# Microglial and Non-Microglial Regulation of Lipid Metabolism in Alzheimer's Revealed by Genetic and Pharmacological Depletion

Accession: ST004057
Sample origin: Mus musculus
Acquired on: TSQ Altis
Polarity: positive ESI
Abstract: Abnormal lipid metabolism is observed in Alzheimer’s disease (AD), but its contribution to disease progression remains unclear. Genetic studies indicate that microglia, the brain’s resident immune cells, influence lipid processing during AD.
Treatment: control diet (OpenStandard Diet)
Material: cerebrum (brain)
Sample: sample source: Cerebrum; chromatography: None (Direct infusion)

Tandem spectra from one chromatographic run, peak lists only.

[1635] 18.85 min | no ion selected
# Strong, >15%
693.7449	776.4196	777.6672	779.7574	806.9241	807.7519	815.8357	816.7501	817.9408	818.6677	820.6669	832.1551	834.9120	847.0020

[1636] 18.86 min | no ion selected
# Strong, >15%
692.6285	693.7672	694.5283	795.9169	807.8966	815.7474	816.7280	817.7142	818.7371	819.8465	822.0833	832.7394	833.9091	836.0000

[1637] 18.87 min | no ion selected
# Strong, >15%
692.9178	739.9177	790.9402	791.7530	804.5304	805.7407	806.8337	807.7842	816.5754	817.8118	818.8017	832.6851	834.6724	835.9174

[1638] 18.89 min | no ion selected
# Weak, <15%
760.5833
# Strong, >15%
692.6582	694.8345	751.4282	757.8333	791.1281	805.0833	816.6744	817.5892	820.5342	826.0010	830.5836	832.7237	834.8974

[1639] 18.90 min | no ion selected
# Weak, <15%
706.9167	802.6307	821.8002
# Strong, >15%
692.5869	693.4394	808.8333	815.8752	816.7629	817.7086	818.9664	819.7357	820.6400	832.5212	833.8143

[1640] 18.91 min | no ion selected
# Weak, <15%
795.9739	846.8333
# Strong, >15%
692.6188	693.7491	790.6918	806.6706	809.2552	815.6683	816.8680	820.0094	832.8337	833.6672	834.9798	836.2502

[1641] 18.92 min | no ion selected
# Weak, <15%
761.7500	778.8333	779.8333	781.5954	796.5992	820.0000	830.7768	832.8739
# Strong, >15%
692.7883	807.7520	816.6801	818.9539	820.9698	834.8926

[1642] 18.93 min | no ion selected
# Strong, >15%
693.6414	749.6527	752.8333	791.5590	805.8341	806.6271	808.8313	809.5554	815.0837	816.7958	819.8867	821.0837	834.9703	835.5000

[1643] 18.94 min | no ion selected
# Strong, >15%
677.0839	692.5013	798.0010	806.9023	808.9180	810.7500	815.7466	816.8056	817.6450	818.7932	822.5040	828.0000	832.7626	834.7119

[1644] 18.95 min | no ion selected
# Weak, <15%
693.9167	792.8333
# Strong, >15%
692.5048	788.8333	790.9243	804.8909	805.9493	806.7971	807.6667	816.8082	817.8682	818.8716	821.9167	838.0009

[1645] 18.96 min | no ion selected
# Strong, >15%
693.7500	756.5000	759.5833	782.0000	791.6667	804.0032	806.7914	816.6261	818.5598	820.8153	825.9213	830.8607	832.6381	850.0002

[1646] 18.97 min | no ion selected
# Weak, <15%
734.8795
# Strong, >15%
692.6530	693.7618	768.8333	775.6331	778.7036	792.8341	804.5833	805.9167	816.6574	818.0833	819.1667	820.8663	834.8165
